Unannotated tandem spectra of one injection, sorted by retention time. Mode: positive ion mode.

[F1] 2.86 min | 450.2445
450.2443 100
272.2078 15
417.2428 14
177.1248 12
178.0216 12
208.9566 12
419.1046 12
274.1064 11
420.0154 11
448.2368 11
276.2248 10
87.0435 10
217.0352 9
405.9761 9
431.1559 9
277.1665 9
194.9876 8
296.2287 8
369.2111 8
374.9702 8
181.0989 7
322.1710 6

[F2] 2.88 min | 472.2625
472.2606 100
89.0598 24
297.1669 12
254.1426 9
445.0652 9
348.0255 9
126.0572 9
470.2539 8
133.0884 8
299.1650 8
327.0328 8
409.1748 7
180.9060 7
348.4017 7
232.1348 7
290.8981 7
359.1360 7
266.0782 6
295.1460 6
142.9345 6
235.1159 6
382.0191 6
400.2061 6
135.0069 5
464.2144 5
441.1907 5
365.0410 4
235.1653 4

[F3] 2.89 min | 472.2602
472.2601 100
154.1175 21
382.1854 18
283.1163 15
419.0785 14
178.1078 13
357.9901 13
181.0797 13
388.9659 12
297.1234 11
346.9413 11
276.9579 10
266.1731 10
134.0903 9
389.0438 9
374.1812 9
342.1418 8
428.7749 8
133.0893 8
292.9354 7
378.9962 7
102.0696 7
426.1598 7
89.0581 6
248.0909 6
299.1278 6
292.9174 6
415.8550 5
466.1768 5

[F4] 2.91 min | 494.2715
494.2695 100
321.1071 11
186.1023 10
86.0984 7
175.0932 7
123.1187 7
331.1080 6
360.0801 6
89.0605 6
351.0810 6
363.0475 6
460.1520 6
477.2539 5
359.0132 5
173.0786 5
133.0872 5
320.1835 4
186.0696 4
299.0051 4
390.0480 4
211.0884 4
429.1738 4
457.3469 4
491.2020 4
175.0378 4
330.0537 4
234.9262 4
318.1685 4

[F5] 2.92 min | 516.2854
516.2833 100
133.0906 9
173.0808 8
508.1695 8
89.0619 8
342.2367 7
411.0909 7
210.1234 7
337.2047 7
280.0553 6
342.1159 6
479.8171 6
513.2737 6
185.0959 6
261.1625 6
261.9284 5
479.7497 5
279.0803 5
285.1428 5
473.9209 5
396.8366 5
414.8695 5
417.4535 5
513.1782 4
177.1144 4
322.9534 4
511.1668 4
212.9339 4
296.0562 4
337.0741 4
343.0990 4
444.9165 4
315.0057 3
338.1293 3
268.8610 3
418.9863 3

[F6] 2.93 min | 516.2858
516.2797 100
133.0904 18
221.1455 13
177.1128 12
338.1391 10
485.5199 9
461.2535 8
146.0258 8
502.9480 8
340.2144 7
86.0952 7
269.1261 7
415.2080 7
224.0729 7
155.1023 6
201.0512 6
491.9970 6
146.0622 6
199.0226 6
352.1729 6
295.1660 6
365.1628 6
391.1231 6
514.2701 6
442.1833 6
339.1083 6
101.0319 5
448.8401 5
343.1113 5
345.1815 5
342.0828 5
397.1758 5
513.2122 5
102.0151 5
437.8696 5
501.2169 5

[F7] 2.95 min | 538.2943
538.2944 100
490.7286 11
177.1109 10
438.3016 8
535.8076 8
278.8941 8
536.2228 8
223.1150 8
391.2359 7
348.1249 7
326.9866 7
289.1413 7
89.0589 6
535.2802 6
370.8840 6
442.0252 6
239.1131 6
466.9152 6
498.8244 6
232.1347 6
257.0077 6
275.2360 6
527.2380 5
253.2157 5
379.1209 5
391.1680 5
421.4279 5
535.0399 5
536.2900 5
249.1751 5
305.0731 5
366.7676 5
445.1489 5
482.2288 5
343.1345 4
457.6806 4

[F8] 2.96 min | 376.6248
149.0704 100
166.0882 65
230.0530 45
294.1103 24
152.9896 21
323.0985 20
151.9800 19
297.1266 19
245.1033 16
120.0123 16
316.1133 16
332.0928 16
285.0768 15
307.1090 15
153.9761 15
336.0399 14
346.2468 13
308.1161 13
332.9810 13
163.0495 13
234.0746 13
246.9261 12
266.1008 12
276.0216 12
284.0844 12
232.9268 11
371.0219 11
286.1349 11
298.1071 11
317.0573 11
151.0897 10
210.0917 10
268.0879 10

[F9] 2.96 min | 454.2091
278.1748 100
280.1916 21
279.1893 19
193.0939 14
252.1544 10
296.9128 10
86.1018 9
234.1963 9
330.0648 9
376.1432 8
387.0407 8
180.9516 8
165.0925 8
412.9259 8
168.1395 7
212.0857 6
452.2185 6
337.0002 6
277.1465 6
391.0607 6
226.1079 5
243.1761 5
430.7280 5
408.9293 4
233.0770 4

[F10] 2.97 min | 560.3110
560.3123 100
399.9959 13
549.8068 12
239.1367 10
384.2242 10
140.0474 9
347.1551 9
355.1780 9
557.1320 9
130.0680 8
140.9146 8
287.1459 8
303.2400 8
383.2402 8
501.0442 8
512.9930 8
474.9368 8
246.9971 7
286.8444 7
397.1436 7
302.2100 7
412.9561 6
457.1632 6
407.0028 6
516.0067 6
344.2698 6
534.1494 6
328.9592 5
383.2720 5
556.4020 4
558.3089 4
341.0829 4

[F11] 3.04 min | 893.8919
226.1564 100
443.2621 90
314.1356 70
660.0502 68
767.8030 66
584.2559 59
787.6944 59
832.3952 58
787.2244 57
698.4044 54
750.9301 54
354.0128 53
888.2440 53
204.0661 52
759.6196 52
876.3898 51
767.4642 48
228.1438 47
735.1083 47
849.4108 47
162.0784 46
195.1186 45
332.0089 45
571.2169 43
335.1354 42
756.3724 42
714.3430 41
752.7930 41
763.2239 40
675.7144 39
797.0959 39
201.0885 38
346.2046 38
380.7225 38
768.1755 38
890.6423 38

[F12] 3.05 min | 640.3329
464.3055 100
325.2533 36
465.2952 24
353.2516 14
466.3129 12
389.2560 11
430.3041 9
422.9170 8
464.2262 8
464.1914 7
371.2477 7
446.2957 6
301.1938 6
157.0121 6
141.0173 6
165.1275 6
343.2786 5
255.1699 5
317.2248 5
376.9941 5
161.1333 5
237.1611 5
354.2486 5
476.9624 5
522.0499 5
466.2133 5
225.0481 5
253.0921 5
272.9777 5
355.1223 5
357.1326 5
446.2409 5
597.2429 5
613.0800 5
203.1811 4
323.2390 4

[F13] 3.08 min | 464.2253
464.2204 100
297.1247 43
288.1599 26
298.1271 15
203.0707 15
289.1661 9
447.2300 7
299.1382 5
448.2389 4
311.1389 4
368.1111 3
209.1108 3
261.9058 3
271.2120 3
271.1440 3
131.0769 3
249.0767 2
89.0592 2
246.0706 2
375.9952 2
171.0978 2
253.9287 2
402.1495 2
346.1849 2
137.0610 2
428.2785 2
354.2481 2
152.0684 2
186.0767 2
344.1887 2
133.0634 2
188.0464 2
294.0183 2
253.1370 2
254.2010 2
296.6771 2

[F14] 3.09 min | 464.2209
464.2188 100
288.1630 22
297.1243 17
298.1302 6
289.1623 4
203.0711 4
293.0760 2
204.0717 2
238.1118 2
332.1754 2
302.1248 2
269.1288 2
404.1957 1
447.1544 1
405.2071 1
392.1987 1
333.1802 1
317.1510 1
265.0628 1
360.9729 1
292.8275 1
320.0987 1
397.1019 1
258.1145 1
266.0322 1
283.1450 1
379.0909 1
197.1079 1
261.1614 1
330.1590 1
450.3800 1
277.0399 1
302.1708 1
287.1025 1
299.1381 1
378.1707 1

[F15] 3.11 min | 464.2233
464.2174 100
288.1613 29
297.1269 20
289.1601 6
412.2816 5
180.1050 5
298.1234 5
391.1943 5
404.1971 4
177.1689 4
250.9722 4
274.1045 4
447.2275 4
240.0328 3
152.1064 3
306.6967 3
157.1236 3
288.1240 3
293.0650 3
241.1340 3
430.2865 3
267.1152 3
352.1490 3
379.1114 3
391.9254 3
251.0221 3
337.2499 3
206.0786 3
269.1241 3
291.1717 3
299.1460 3
171.0455 3
226.1084 3
318.1557 3
76.0201 2
251.1194 2

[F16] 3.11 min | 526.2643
350.2285 100
351.2383 35
102.0908 22
348.2225 14
501.1200 9
283.2486 8
256.8201 8
526.2642 8
257.1179 6
238.1068 6
281.2186 6
326.0991 6
352.2340 6
412.2862 6
461.1364 6
435.1749 5
504.0778 5
241.1957 5
329.0999 5
355.6522 5
201.0820 5
203.0089 5
507.1343 5
348.1449 5
165.0622 4
333.2137 4
347.2137 4
281.0779 4
484.1454 4
505.0765 3
326.1398 3

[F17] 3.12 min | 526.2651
350.2320 100
351.2316 38
462.5087 19
249.0522 19
449.0734 17
353.1481 16
363.0860 13
431.7294 13
348.1978 13
355.2287 12
478.7538 12
237.1122 11
471.1414 11
361.0553 11
254.0147 10
227.1452 10
429.0010 10
307.1799 9
415.9102 9
337.1172 9
141.0680 9
353.2287 8
408.7610 8
431.3078 8
481.2169 8
453.1730 8
349.2219 8
332.2193 7
391.1682 7
200.9432 7
339.2576 7
442.7706 7
480.8607 7
272.0996 7
322.8884 7
450.2558 7

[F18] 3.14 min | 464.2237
464.2217 100
297.1241 35
412.2833 15
299.1382 10
404.1970 9
238.1057 8
332.1788 8
421.2494 7
298.1369 6
406.2275 6
315.1405 5
405.1956 5
287.1951 5
263.1370 5
292.1961 5
445.1682 5
160.0785 4
267.2195 4
284.1102 4
377.9089 4
428.1936 4
447.2453 4
162.9084 4
228.0868 4
248.9874 4
265.0683 4
406.0218 4
181.1028 4
243.1478 4
369.0280 4
387.1869 4
203.0681 4
117.0985 3
200.0941 3
253.0974 3
319.2471 3

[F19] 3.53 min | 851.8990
120.0806 100
86.0943 58
129.1026 46
159.0909 45
217.0847 42
84.0423 39
130.0638 30
136.0734 27
842.0388 27
240.1337 26
846.1325 25
821.4244 24
245.0758 23
847.3848 23
803.3766 23
849.8140 22
235.1052 21
241.0805 21
170.0555 20
827.1006 20
847.5853 20
200.1394 19
835.7798 19
187.1132 18
329.1808 18
812.3825 18
823.2986 17
846.9213 17
848.6240 17
763.8885 17
825.4155 17
840.0851 17
836.2487 17

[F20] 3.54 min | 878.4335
120.0807 100
159.0920 100
129.1024 75
217.0843 33
878.4418 33
136.0748 32
84.0802 30
233.1304 29
86.0946 20
240.1364 20
864.2413 20
199.0699 20
684.3694 20
843.4434 19
874.7728 19
241.1344 18
502.2563 18
330.1706 17
207.1122 17
245.0751 17
197.1281 16
776.2957 16
740.3857 16
775.7913 16
155.0795 16
248.1240 16
796.4487 16
200.1430 15
876.7282 15
215.1365 15
841.6033 15
873.8990 15

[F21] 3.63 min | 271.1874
271.1883 100
269.2390 5
220.0947 5
253.1409 4
106.1152 4
132.9842 4
159.1174 4
108.0983 3
201.0528 3
125.0973 3
135.0800 3
256.2676 3
106.0849 3
135.0023 3
255.1602 3
215.1868 2
252.1000 2

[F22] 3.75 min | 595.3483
303.1701 100
180.1010 84
304.1716 23
181.1022 17
595.3519 16
501.9417 11
488.2565 11
152.1555 10
165.1617 10
429.4875 10
256.1395 9
446.1199 9
485.0850 9
253.1002 9
294.8958 9
357.1696 9
404.3159 9
228.1193 9
337.2118 9
399.2287 9
469.2314 9
475.1592 9
458.2153 8
305.1711 8
327.1727 8
559.3835 8
163.0381 8
221.0164 8
383.3307 8
592.2699 7
81.0450 7
122.0624 7
180.9004 7
287.1286 7
419.2944 7
441.0497 7

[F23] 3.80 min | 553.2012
553.2045 100
377.1693 40
378.1761 21
325.1028 14
485.5779 14
292.1235 13
384.1618 11
380.7057 10
142.9419 10
409.3468 10
507.2170 10
365.0400 9
494.3246 9
345.2642 9
418.1611 9
531.8229 9
369.2513 8
435.2000 8
188.1508 8
359.1491 8
428.1100 8
503.9727 8
325.1743 7
378.2716 7
512.2722 7
455.1948 7
379.3213 7
415.2934 7
178.9910 6
347.1743 6
430.2324 5

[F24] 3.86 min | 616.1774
616.1779 100
557.1641 17
614.1810 9
558.1669 8
327.2774 7
498.1493 6
499.1535 3
599.0963 3
267.9466 3
559.1676 3
484.1553 3
583.2565 3
603.7968 3
152.0690 3
353.0938 3
477.2632 3
269.9444 2
228.9164 2
397.2899 2
329.1672 2
244.9259 2
450.2106 2
592.9309 2
123.0803 2
226.1456 2
437.1904 2
613.3480 2
215.1272 2
313.2567 2
544.1420 2
221.1270 2
240.0241 2
271.0879 2
551.0199 2
212.9154 2
272.1265 2

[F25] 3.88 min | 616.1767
616.1777 100
557.1666 11
614.1888 9
558.1708 5
498.1481 4
499.1437 2
555.1712 1
600.2555 1
462.2040 1
434.7358 1
614.1292 1
164.9206 1
425.2487 1
569.3012 1
559.1688 1
613.3069 1
278.9233 1
480.2126 1
173.1346 1
435.0492 1
164.1775 1
204.8915 1
555.9314 1
497.1449 1
395.9650 1
614.0513 1
237.1068 1
310.0497 1
469.2386 1
499.2346 1
606.4684 1
563.7208 1

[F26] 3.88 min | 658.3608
616.1758 100
617.1771 43
448.3248 19
557.1573 18
484.3482 16
464.3191 13
618.1849 13
339.2686 9
465.3132 7
482.3320 7
632.1658 5
633.1925 5
614.1866 5
498.1559 5
527.8489 4
295.2421 4
466.3449 4
655.3591 4
319.2447 4
340.2694 4
636.3801 4
298.1065 4
329.2142 4
485.3492 4
608.3044 4
177.0440 3
516.5253 3
544.1561 3
214.1701 3
430.3094 3
446.2996 3
483.3186 3
615.2792 3
443.3079 3
548.3123 3
549.7762 3

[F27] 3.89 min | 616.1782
616.1773 100
557.1635 15
498.1521 9
614.1802 6
558.1683 5
499.1529 4
559.1685 2
555.1641 2
500.1577 1
286.1438 1
393.9721 1
496.1519 1
335.2257 1
462.1989 1
599.2564 1
542.1486 1
558.0598 1
614.3020 1
598.1977 1
335.0443 1
557.2323 1
601.1368 1
134.9724 1
497.1312 1
496.2567 1

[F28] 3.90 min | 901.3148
616.1769 100
617.1816 47
557.1650 12
618.1821 9
614.1844 7
901.3101 4
558.1589 4
615.1835 3

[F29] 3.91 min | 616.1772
616.1778 100
557.1633 18
498.1508 8
558.1693 7
614.1797 6
499.1519 3
559.1749 2
555.1747 1
500.1516 1
497.1422 1
333.1956 1
572.1539 1
477.1799 1
484.1392 1
559.0018 1
417.3587 1
502.1598 1

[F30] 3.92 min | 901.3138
616.1769 100
617.1794 40
557.1663 10
618.1830 9
614.1794 8
615.1876 4
558.1656 3
901.3192 3
619.1918 3
129.1045 3
843.0482 2

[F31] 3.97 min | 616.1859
616.1784 100
557.1618 16
614.1774 5
558.1680 4
559.1650 3
498.1428 3
555.1702 2
499.1498 1
540.0085 1
556.2273 1
573.1501 1
586.1633 1
614.1223 1
575.7482 1
462.5624 1
335.2207 1
118.0921 1
462.2025 1
413.1605 1
480.1857 1
478.1993 1
507.6716 1
419.7349 1
436.9561 1
522.0765 1
286.1378 1
543.6609 1
584.2586 1
597.3289 1
166.0927 1
302.1212 1
441.2421 1
507.0662 1
599.2895 1
117.9965 1
527.1199 1

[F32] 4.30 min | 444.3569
149.0950 100
150.0985 18
358.1519 13
194.9276 12
137.1013 12
425.3352 12
76.0385 10
251.2124 10
244.8968 9
182.1085 9
93.0690 9
187.1195 8
297.2346 8
193.1633 8
267.1835 8
271.2367 8
318.2461 8
365.0943 8
404.1525 8
147.1190 8
187.1493 8
325.1739 8
397.3499 8
299.2659 8
243.1333 7
407.1722 7
442.2651 7
175.1092 7
295.1994 7
375.2488 7
147.0241 7
215.0556 7
283.2582 7
359.2959 7
129.0534 6
419.1989 6

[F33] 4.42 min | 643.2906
641.3576 100
203.0363 84
345.1634 84
278.1445 80
283.0241 71
607.3307 70
372.1603 66
442.7517 63
558.0082 63
566.6027 61
622.3085 59
210.9702 57
615.2900 57
333.2387 54
456.9828 54
482.2419 54
574.9315 54
402.7954 52
415.1907 52
442.3724 52
583.2592 52
493.2849 50
599.2692 50
526.6275 48
295.0984 46
314.9678 46
383.2540 46
463.1976 46
354.8320 45
337.2316 43
564.3254 43
581.2415 43
568.8210 41
253.1301 39
310.1312 39
524.2026 39

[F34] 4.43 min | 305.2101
305.2072 100
253.1270 8
281.1699 6
195.1446 6
159.1216 6
139.9881 6
87.0775 5
162.9057 5
284.1639 5
303.2335 5
176.1057 5
258.8716 4
303.2728 4
261.1439 4
284.9647 3
302.8770 3

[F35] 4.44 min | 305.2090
305.2117 100
282.0782 11
261.2557 9
109.0876 9
295.1230 9
163.1503 8
294.0346 8
97.0649 8
285.1592 8
123.1111 8
236.9884 8
116.9486 7
161.1331 7
212.2356 7
178.8964 6
118.8508 6
263.2372 5
280.9227 4

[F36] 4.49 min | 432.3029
414.3034 100
415.3011 19
393.1736 17
201.1621 11
243.1761 11
312.1354 10
351.1629 10
139.1098 9
83.0082 9
293.2161 9
172.9878 9
171.1184 8
395.3111 8
411.1747 8
409.2712 8
243.2126 7
327.2356 7
228.1363 7
279.8233 7
329.0815 7
232.1744 7
235.8941 6
287.2000 6
287.7794 6
302.8215 6
297.2249 6
370.1477 6
397.3062 6
430.2621 6
397.2665 6
173.0178 5
321.2658 5
340.2870 5
400.2060 5
407.1391 5
247.0260 4

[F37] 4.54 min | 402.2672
402.2671 100
356.2566 17
383.3067 11
264.2659 10
377.2316 10
337.9750 9
172.9992 8
287.2438 8
383.2628 8
288.2023 8
296.8751 8
115.9640 8
283.2071 8
382.1764 7
158.0945 7
209.1614 6
328.9803 6
368.9893 6
352.8629 6
357.2604 6
165.1293 6
117.9637 6
160.1091 6
356.8995 6
161.0268 5
219.9283 5
217.1957 5
329.2850 5
358.8047 5
363.8545 5
271.1992 5
273.1501 5
385.3188 5
242.8851 4
359.9882 4
372.9041 4

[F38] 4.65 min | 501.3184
501.3199 100
461.2587 19
373.2286 15
483.3599 14
351.7998 13
454.5296 13
431.1189 13
117.9654 13
451.2835 13
197.1000 12
483.3177 12
201.0208 11
488.3266 11
273.8823 11
291.1327 11
165.1541 10
277.2157 10
316.1957 10
327.1860 10
372.1546 10
473.2181 10
499.3221 10
143.1056 9
361.2747 9
191.1801 9
421.1768 9
163.0141 9
165.0397 8
499.3918 8
341.0574 8
363.2575 8
388.3225 8
446.3316 8
447.3746 8
467.2025 8
499.2524 8

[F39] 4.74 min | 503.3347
503.3310 100
487.3486 25
501.3261 16
289.1789 15
186.0104 15
501.2575 14
486.2450 14
317.2056 13
421.2031 13
398.9162 12
81.0696 12
365.2627 11
319.2214 10
459.7760 10
485.3244 10
159.1221 10
337.2269 10
486.2038 10
115.9641 10
363.2932 10
420.3237 10
174.9888 9
363.2491 9
423.2465 9
80.9455 8
233.2237 8
437.3563 8
248.2468 8
309.2762 8
455.3825 8
470.4134 8
421.2735 8
422.2657 8
449.3518 8
466.3389 8
209.1225 7

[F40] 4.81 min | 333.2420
333.2446 100
330.1930 10
256.1871 8
167.1104 8
308.9097 8
240.2761 7
274.0425 7
219.1537 6
290.8948 6
299.1943 6
135.0819 6
261.1847 6
309.2178 6
153.1354 6
291.2697 6
239.0579 5
258.8688 4
331.2623 4

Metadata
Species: Homo sapiens
Mass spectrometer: maXis
Preparation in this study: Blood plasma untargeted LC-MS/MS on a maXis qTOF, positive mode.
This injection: time: 480 min after dosing; method: LC-MS/MS positive mode maXis; clinical group: before antibiotics; treatment: probe drugs (omeprazole, dextromethorphan, caffeine, midazolam); material: blood plasma
Project: INN - Drug Metabolism Blood
